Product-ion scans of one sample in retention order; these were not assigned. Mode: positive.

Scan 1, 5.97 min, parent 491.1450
265.084:999 251.067:576 267.100:437 266.093:391 281.080:291 386.111:246 259.096:242 489.161:188 187.038:184 269.080:162 281.053:158 261.150:155 205.050:152 245.126:152

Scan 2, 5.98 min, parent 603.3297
349.141:999 345.240:737 243.173:282 281.077:172 125.058:170 81.031:167 244.175:110 346.252:103 350.144:84 229.087:47 386.102:43 90.976:41 261.186:39 387.070:37

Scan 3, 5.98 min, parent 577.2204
349.142:999 350.148:180 346.243:101 345.242:71 251.066:56 243.166:45 321.138:44 125.055:43 244.179:36 165.022:26 166.982:26 246.928:24 248.066:23 255.940:22

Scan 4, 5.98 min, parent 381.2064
313.145:999 371.105:328 257.077:235 361.059:179 229.085:157 285.043:157 379.062:155 381.203:153 314.154:142 140.069:109 129.070:106 229.049:106 361.283:106 164.987:100

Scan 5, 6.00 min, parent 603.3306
349.139:999 345.241:666 125.057:180 346.247:178 243.173:174 281.080:104 81.031:100 350.148:59 183.100:57 184.105:56 374.984:46 280.135:43 244.174:40 282.079:39

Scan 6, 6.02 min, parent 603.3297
349.142:999 345.239:605 243.172:283 346.241:231 125.056:138 81.031:129 350.146:117 281.074:77 299.088:71 386.104:65 327.153:59 343.224:55 379.079:37 199.028:37

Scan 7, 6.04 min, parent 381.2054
313.146:999 257.075:243 266.066:186 371.109:162 314.145:108 361.060:86 215.071:85 241.128:83 337.112:83 381.207:82 229.087:80 287.014:76 278.114:74 271.106:71

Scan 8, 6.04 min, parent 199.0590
151.025:999 181.099:852 109.061:819 167.044:770 197.055:753 160.023:737 129.005:655 144.976:524 145.049:524 181.984:491 194.053:475 195.058:475 137.137:459 132.945:426

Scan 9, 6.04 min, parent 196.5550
170.042:999 161.035:723 152.030:391 182.049:248 143.024:199 169.067:184 179.043:166 134.019:156 167.036:130 184.055:120 185.042:120 170.214:115 191.056:112 129.028:102

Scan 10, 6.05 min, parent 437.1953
437.192:999 135.120:139 230.086:133 169.008:124 251.065:121 435.134:121 195.104:118 279.050:109 379.020:109 400.037:109 229.090:106 231.164:106 332.995:106 435.193:106

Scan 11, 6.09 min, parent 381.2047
313.147:999 215.069:322 257.079:253 266.066:222 271.100:199 137.055:168 379.068:165 211.082:159 199.059:148 371.101:148 379.194:140 343.048:137 362.107:134 123.057:128

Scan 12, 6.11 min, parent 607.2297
349.141:999 350.145:264 346.242:104 345.239:103 281.078:74 491.141:44 81.031:41 243.172:38 351.147:31 386.111:26 347.247:22

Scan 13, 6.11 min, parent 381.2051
313.147:999 371.102:306 257.077:253 381.205:242 271.096:227 137.054:215 215.034:175 185.060:160 369.049:151 252.061:149 124.035:125 275.072:125 80.948:122 256.048:122

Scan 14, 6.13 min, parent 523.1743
265.083:999 281.080:269 267.100:257 266.089:256 282.090:142 268.102:78 335.059:76 283.093:70 149.097:69 183.067:66 193.071:62 299.090:58 315.089:58 345.835:58

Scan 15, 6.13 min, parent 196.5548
170.043:999 152.030:365 161.040:365 143.027:282 193.058:272 184.050:205 173.044:156 182.054:153 128.063:131 157.063:114 171.044:114 124.038:111 162.029:96 191.058:84

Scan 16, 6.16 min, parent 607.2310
349.142:999 350.146:163 346.241:109 345.244:79 244.170:52 281.078:43 347.239:31 386.109:30 81.032:29 125.058:29 300.094:22

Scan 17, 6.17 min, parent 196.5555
170.042:999 152.031:532 161.036:400 143.026:329 193.058:244 179.045:234 128.060:193 134.018:180 184.055:81 164.031:80 141.029:78 185.057:78 172.037:75 182.207:71

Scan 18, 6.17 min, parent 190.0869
190.088:999 168.042:208 155.062:180 116.988:172 187.066:172 176.044:160 153.127:152 185.049:148 181.067:140 129.032:132 169.066:108

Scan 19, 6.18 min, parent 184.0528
170.043:999 161.035:910 179.046:853 182.051:518 141.955:392 173.042:335 123.035:230 139.113:220 119.951:214 123.006:204 156.092:199 97.992:194 160.164:183 134.020:173

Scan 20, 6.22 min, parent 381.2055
313.141:999 314.156:175 271.098:166 229.081:134 361.061:97 147.045:88 245.088:84 272.095:71 257.081:70 339.161:69 371.089:69 147.082:62 215.035:62 248.076:56

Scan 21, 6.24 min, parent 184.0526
161.037:999 170.041:500 155.979:248 182.050:201 179.043:190 148.977:176 141.960:158 112.958:155 97.969:151 162.073:151 173.044:151 137.969:140 152.032:140 105.009:137

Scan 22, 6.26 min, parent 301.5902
281.074:999 290.084:911 231.104:663 285.044:548 175.035:513 272.068:504 289.072:469 205.055:424 121.066:398 243.067:389 168.085:345 183.075:345 299.086:336 144.014:318

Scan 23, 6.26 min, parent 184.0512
152.030:999 170.040:610 97.970:423 178.054:406 141.967:384 119.084:248 125.020:226 143.025:220 172.029:220 155.087:215 156.984:215 161.040:215 123.082:209 131.046:203

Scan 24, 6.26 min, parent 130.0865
130.088:999 84.079:508 85.064:164 119.014:117 84.043:72

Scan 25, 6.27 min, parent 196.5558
161.036:999 152.030:571 170.041:556 179.047:379 143.026:320 193.059:251 182.053:185 134.019:182 184.052:107 173.043:85 154.965:82 153.019:80 170.016:80 176.018:80

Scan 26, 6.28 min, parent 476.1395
251.068:999 252.069:178 269.080:169 371.101:154 229.085:102 266.072:90 362.096:54 83.085:45 451.168:37 189.012:36 200.058:36 363.108:35 432.276:33 288.216:32

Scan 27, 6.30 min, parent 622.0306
622.029:999 401.111:222 229.085:168 506.151:124 303.052:122 558.016:118 199.062:106 263.061:93 362.241:91 395.112:91 475.999:91 222.959:89 403.122:87 259.096:85

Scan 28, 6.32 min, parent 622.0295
622.032:999 281.080:423 540.016:254 269.937:224 361.234:224 365.111:199 506.145:199 186.962:187 318.043:172 410.128:156 303.052:144 451.328:144 293.172:138 393.298:135

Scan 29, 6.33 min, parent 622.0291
622.022:999 540.003:148 506.143:122 212.914:112 300.050:110 365.123:108 528.002:106 226.982:102 299.261:98 195.019:94 274.889:94 376.078:94 132.987:92 558.019:92

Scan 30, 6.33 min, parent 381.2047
313.144:999 257.078:776 371.123:390 229.083:309 271.094:309 362.102:244 215.032:240 257.041:210 314.142:206 216.073:176 99.984:171 159.032:171 291.190:171 242.104:163

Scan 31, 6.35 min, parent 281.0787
281.080:999 117.969:159 139.007:151 199.081:151 272.068:151 204.029:131 247.026:131 260.096:131 161.115:127 90.983:123 139.116:123 139.130:119 264.150:115 250.052:111

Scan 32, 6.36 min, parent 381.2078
313.144:999 266.073:401 257.080:329 371.102:266 271.095:213 245.085:179 215.035:155 381.205:148 275.068:145 357.031:133 379.257:116 299.215:111 307.156:99 323.071:99

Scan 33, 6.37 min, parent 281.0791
281.081:999 156.077:132 83.085:127 213.028:116 279.174:113 201.022:100 258.011:100 173.051:95 111.120:89 213.054:89 230.089:89 202.086:86 229.081:86 261.062:78

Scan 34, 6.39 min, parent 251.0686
251.068:999 195.069:151 185.119:132 141.984:122 173.127:116 220.021:116 229.088:104 100.993:101 135.048:101 193.100:94 137.060:91 121.062:79 174.078:66 194.084:35

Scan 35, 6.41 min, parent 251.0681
251.071:999 182.022:148 121.102:144 200.061:144 190.068:137 210.113:110 191.072:106 215.005:106 238.162:103 182.995:93 235.130:93 195.067:89 189.042:76

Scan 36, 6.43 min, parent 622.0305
622.028:999 401.119:177 246.914:129 285.041:115 266.083:100 540.003:98 361.229:92 488.196:92 200.072:90 465.988:90 373.977:84 391.946:84 410.997:84 164.960:82

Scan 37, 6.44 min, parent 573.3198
349.142:999 345.243:527 243.169:314 125.057:225 346.242:194 81.032:173 361.057:139 183.042:111 349.052:100 380.066:92 107.090:88 183.090:86 95.015:83 163.146:83

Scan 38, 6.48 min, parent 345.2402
81.031:999 125.058:875 243.171:695 345.243:546 215.027:149 267.032:149 242.038:145 137.094:135 339.026:135 183.099:131 243.047:128 274.006:128 163.151:124 266.069:124

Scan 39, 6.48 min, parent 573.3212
349.142:999 345.240:822 346.247:295 125.056:270 243.169:224 81.029:161 350.144:130 244.178:111 379.071:111 248.065:101 170.998:97 84.962:94 525.192:92 315.109:90

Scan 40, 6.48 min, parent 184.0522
170.042:999 160.972:399 161.038:380 141.960:253 179.054:205 143.018:201 164.039:201 140.039:194 160.044:171 176.015:164 134.025:149 182.042:138 128.062:130 142.043:130

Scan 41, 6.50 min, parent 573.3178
349.144:999 345.242:656 346.243:170 243.173:162 81.032:150 125.056:120 350.145:102 367.158:90 331.067:86 550.122:77 456.948:75 349.768:72 317.057:71 343.054:71

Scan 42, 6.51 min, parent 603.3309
349.141:999 345.240:787 243.173:315 281.083:191 346.243:143 350.148:135 125.059:99 81.029:97 281.134:89 244.180:86 343.223:66 347.239:55 259.100:54 379.065:50

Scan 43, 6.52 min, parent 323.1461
281.081:999 299.087:340 241.051:295 294.075:190 323.144:168 282.077:137 297.110:133 227.072:129 300.092:105 239.069:101 147.043:98 212.076:89 213.053:82 263.069:75

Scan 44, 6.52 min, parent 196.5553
161.037:999 170.043:568 152.030:362 134.020:358 182.053:233 193.056:210 143.025:196 191.054:131 179.044:127 147.038:122 106.011:117 162.039:112 184.050:110 142.047:93

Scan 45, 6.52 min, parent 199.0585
158.034:999 174.036:999 98.067:922 188.049:897 158.953:871 115.957:819 128.979:819 185.048:794 159.034:743 128.058:717 176.973:666 172.113:589 179.034:589 163.079:359

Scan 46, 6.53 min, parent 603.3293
349.144:999 345.238:730 243.174:286 346.243:137 281.080:130 81.032:123 125.056:120 350.143:95 361.064:55 244.165:48 386.112:47 279.123:38 163.149:38 347.246:38

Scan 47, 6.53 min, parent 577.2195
349.141:999 350.146:307 345.243:116 321.143:62 244.177:51 251.066:51 81.072:49 252.076:49 321.194:42 401.110:41 351.166:39 514.803:38 259.093:36 297.041:32

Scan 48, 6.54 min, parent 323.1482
281.080:999 323.149:206 282.084:163 241.051:139 294.078:137 299.086:102 297.122:83 290.075:80 295.081:67 283.084:64 239.074:53 255.066:53 229.048:45 163.145:44

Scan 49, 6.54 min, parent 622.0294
622.028:999 539.999:164 290.079:144 361.207:97 197.095:88 360.088:88 306.103:86 433.022:83 169.092:79 276.092:79 295.152:79 392.128:79 402.119:71 287.952:66

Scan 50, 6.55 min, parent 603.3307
349.143:999 345.240:621 243.171:364 81.030:139 350.146:133 346.244:109 281.077:91 125.059:90 244.179:73 183.100:70 259.094:59 386.106:58 81.071:52 347.246:45

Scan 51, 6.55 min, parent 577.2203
349.142:999 346.246:127 350.145:123 321.149:57 251.071:49 244.179:43 397.116:38 323.018:38 125.052:35 243.173:35 334.252:35 427.007:35 281.085:29 347.249:29

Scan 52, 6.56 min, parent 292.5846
251.069:999 269.084:208 260.108:70 235.088:61 174.884:57 291.084:56 270.199:50 149.017:49 243.071:49 268.045:49 259.059:48 172.084:44 188.067:44 184.085:43

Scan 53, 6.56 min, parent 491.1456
265.084:999 257.064:278 251.069:252 386.125:210 259.102:195 229.091:184 260.100:169 267.101:165 290.083:111 360.082:101 280.994:94 213.053:90 306.107:90 380.123:88

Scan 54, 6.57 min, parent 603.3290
349.141:999 345.240:951 243.171:279 125.056:224 346.240:217 81.031:196 350.147:147 491.141:75 281.080:73 156.988:50 601.468:46 343.236:42 365.098:41 379.056:41

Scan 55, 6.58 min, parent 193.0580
170.041:999 169.067:531 179.048:502 161.035:440 133.935:354 133.044:274 143.027:245 152.027:217 148.982:211 135.042:200 157.087:183 171.045:183 134.974:171 170.064:171

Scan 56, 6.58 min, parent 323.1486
281.078:999 297.111:184 299.089:140 272.072:130 282.085:117 266.083:88 211.070:86 241.052:81 239.072:78 283.092:67 312.107:64 185.059:63 259.096:60 271.098:60

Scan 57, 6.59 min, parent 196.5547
170.041:999 193.060:863 161.037:758 179.045:402 152.030:390 143.024:275 183.046:254 173.044:223 191.057:161 184.047:158 115.061:155 145.024:155 129.067:148 180.046:142

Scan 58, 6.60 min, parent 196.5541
161.035:999 170.041:876 152.031:801 182.052:405 193.058:314 115.030:217 143.026:198 184.057:191 176.041:144 155.084:128 151.008:121 124.040:116 179.047:107 86.010:105

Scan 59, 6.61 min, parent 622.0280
622.031:999 281.089:137 151.890:124 506.651:124 120.996:117 361.230:117 362.217:117 401.124:117 267.981:108 391.691:108 489.926:108 317.057:104 393.037:102 515.651:102

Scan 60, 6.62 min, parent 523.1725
265.084:999 281.080:399 267.098:247 266.085:213 411.134:108 229.085:107 299.089:99 95.086:83 280.131:80 282.083:68 268.099:67 315.104:63 498.493:61 407.128:59

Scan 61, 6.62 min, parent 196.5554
170.040:999 161.035:838 152.030:512 143.023:341 179.047:328 182.048:279 145.024:137 193.055:126 167.038:109 134.020:97 165.067:84 137.129:80 129.068:77 133.042:77

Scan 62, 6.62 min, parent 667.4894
349.138:999 345.238:757 243.171:273 305.044:161 387.273:147 346.251:133 379.203:128 481.211:126 437.187:121 331.974:116 342.098:116 355.233:109 163.144:100 181.086:97

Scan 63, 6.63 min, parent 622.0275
622.029:999 506.148:213 293.216:186 405.119:177 357.102:165 107.966:155 620.497:146 125.992:140 410.121:137 513.284:137 561.304:137 81.069:134 257.072:134 506.652:131

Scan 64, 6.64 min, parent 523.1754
265.084:999 281.082:526 267.099:317 411.131:140 266.086:112 268.106:108 229.084:105 521.206:100 201.053:90 81.069:88 299.081:88 258.959:84 282.082:64 371.098:62

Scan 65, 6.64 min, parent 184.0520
141.961:999 159.971:328 161.043:215 97.968:187 181.035:187 182.049:183 115.057:176 132.068:176 144.989:168 179.043:160 123.078:156 134.021:156 170.037:152 157.061:148

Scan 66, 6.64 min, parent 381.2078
313.144:999 371.105:334 381.209:248 257.083:214 314.144:201 271.099:178 245.081:152 379.067:139 275.073:122 152.985:116 252.953:101 309.140:101 326.172:92 267.075:90

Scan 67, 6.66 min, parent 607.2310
349.141:999 350.146:308 345.240:114 346.244:73 243.169:61 81.031:50 125.059:44 281.081:39 244.178:34 351.157:28 282.076:26

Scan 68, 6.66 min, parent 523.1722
265.085:999 281.075:483 267.096:393 266.085:243 387.109:140 245.116:90 264.099:82 501.964:81 195.088:79 404.939:79 147.112:76 304.049:76 493.099:69 259.091:68

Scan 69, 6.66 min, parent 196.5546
170.043:999 152.031:605 161.036:463 179.048:282 193.054:245 143.026:209 182.054:108 162.038:102 185.050:79 173.046:75 153.037:66 172.037:65 181.061:63 160.026:58

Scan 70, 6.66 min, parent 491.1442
265.086:999 386.102:292 259.100:232 355.077:150 266.085:148 244.076:128 423.083:128 166.978:106 243.102:106 125.019:104 251.069:102 361.061:102 290.076:97 395.112:95

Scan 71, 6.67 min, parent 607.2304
349.142:999 350.145:178 346.250:113 281.081:66 345.239:62 386.111:38 395.123:35 125.057:33 81.032:33 243.172:30 387.117:22 244.179:21 281.125:20

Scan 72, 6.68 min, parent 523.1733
265.084:999 281.078:345 267.099:286 266.093:267 259.099:161 163.149:129 507.501:118 371.101:112 299.079:109 362.104:97 498.992:94 314.946:85 186.138:80 277.086:72

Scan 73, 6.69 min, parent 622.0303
622.029:999 401.118:339 540.002:155 410.125:144 506.152:136 229.085:124 361.231:115 392.104:115 290.928:89 244.917:88 295.155:84 365.130:84 207.985:81 249.117:79

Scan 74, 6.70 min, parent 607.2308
349.142:999 350.144:295 345.241:110 346.245:75 281.075:65 386.107:55 347.248:42 243.170:39 125.062:32 81.031:25 244.176:25 395.115:24 283.120:22 491.143:22

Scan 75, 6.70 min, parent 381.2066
313.142:999 371.104:283 266.074:205 379.199:177 271.101:149 379.094:142 183.082:139 381.210:123 372.102:120 80.950:109 361.068:106 235.037:97 272.090:94 277.076:94

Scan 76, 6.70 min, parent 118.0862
118.087:999 106.614:131 91.054:62

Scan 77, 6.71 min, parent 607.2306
349.140:999 350.148:286 345.241:147 346.246:146 281.079:108 243.176:59 386.113:49 244.175:44 367.155:33 207.048:29 351.148:28 81.031:27 163.149:26 157.050:26

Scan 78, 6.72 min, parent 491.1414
265.083:999 371.115:220 229.089:186 260.095:162 259.096:154 489.309:135 434.146:133 243.104:116 395.124:106 341.124:101 386.109:101 213.018:99 237.102:99 237.955:99

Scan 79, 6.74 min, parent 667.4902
345.243:999 349.142:996 125.059:485 80.948:280 345.202:259 346.243:255 343.223:201 350.144:190 107.087:187 477.279:183 283.152:176 455.128:176 126.060:169 339.125:169

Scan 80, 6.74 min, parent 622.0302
622.032:999 379.136:161 402.124:132 508.147:130 540.006:105 346.244:100 222.084:92 486.561:92 253.222:88 299.180:88 401.117:88 451.965:86 289.078:84 206.967:82

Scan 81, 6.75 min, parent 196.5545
170.041:999 161.036:604 152.030:518 179.046:313 143.026:276 182.050:215 134.018:193 173.052:181 191.050:108 127.049:85 147.037:85 162.045:80 139.059:75 139.017:68

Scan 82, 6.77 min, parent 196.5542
161.036:999 170.042:689 152.030:454 143.024:431 193.056:367 182.049:264 134.020:256 173.048:216 179.048:193 191.055:139 156.094:118 193.953:95 175.041:92 161.180:75

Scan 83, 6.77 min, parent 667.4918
345.237:999 349.145:853 243.170:507 346.241:355 395.117:222 350.141:181 437.097:181 411.120:171 328.159:159 366.063:155 343.216:143 502.699:143 361.018:136 441.250:136

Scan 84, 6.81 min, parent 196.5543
161.040:999 152.028:328 170.042:261 179.046:248 155.086:134 143.027:115 191.056:114 182.051:91 193.045:90 179.011:89 129.067:77 191.830:74 134.020:68 173.054:66

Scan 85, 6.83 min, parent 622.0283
622.030:999 349.131:227 365.129:213 225.928:151 149.097:148 297.034:143 247.130:140 326.108:137 386.849:137 540.008:126 296.044:118 391.975:118 229.086:115 297.078:115

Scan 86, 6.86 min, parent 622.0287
622.027:999 477.982:125 228.911:121 401.114:121 259.097:114 574.968:110 369.968:102 267.029:99 386.095:99 328.042:95 245.937:88 282.075:82 363.997:82 382.100:82

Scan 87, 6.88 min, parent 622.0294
622.031:999 229.054:203 360.031:187 344.854:168 96.090:155 259.166:152 238.113:149 415.973:146 340.041:143 399.118:140 386.110:136 303.099:133 461.171:133 246.978:124

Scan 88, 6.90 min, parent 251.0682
251.068:999 221.080:114 172.054:108 195.058:105 231.093:105 130.998:102 208.067:102 128.905:99 134.924:93 180.943:81 143.087:75 168.937:63 149.023:60 77.002:45

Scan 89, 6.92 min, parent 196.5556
161.034:999 170.041:797 152.031:423 134.019:363 182.049:301 179.044:230 143.025:215 193.058:129 161.155:94 147.042:90 167.036:90 152.059:88 165.067:84 170.182:82

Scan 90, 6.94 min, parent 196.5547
170.042:999 161.035:321 143.026:319 179.047:297 134.021:287 191.053:223 152.031:217 193.055:181 155.087:179 173.049:142 167.998:104 179.071:100 194.880:93 150.010:87

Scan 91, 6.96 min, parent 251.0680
251.065:999 218.136:126 212.068:99 213.060:74 195.067:72 109.021:62 211.108:62 246.037:49 153.063:32

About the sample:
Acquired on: maXis 4G
Sample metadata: method: maXis 4G LC-MS; run type: blank
Title: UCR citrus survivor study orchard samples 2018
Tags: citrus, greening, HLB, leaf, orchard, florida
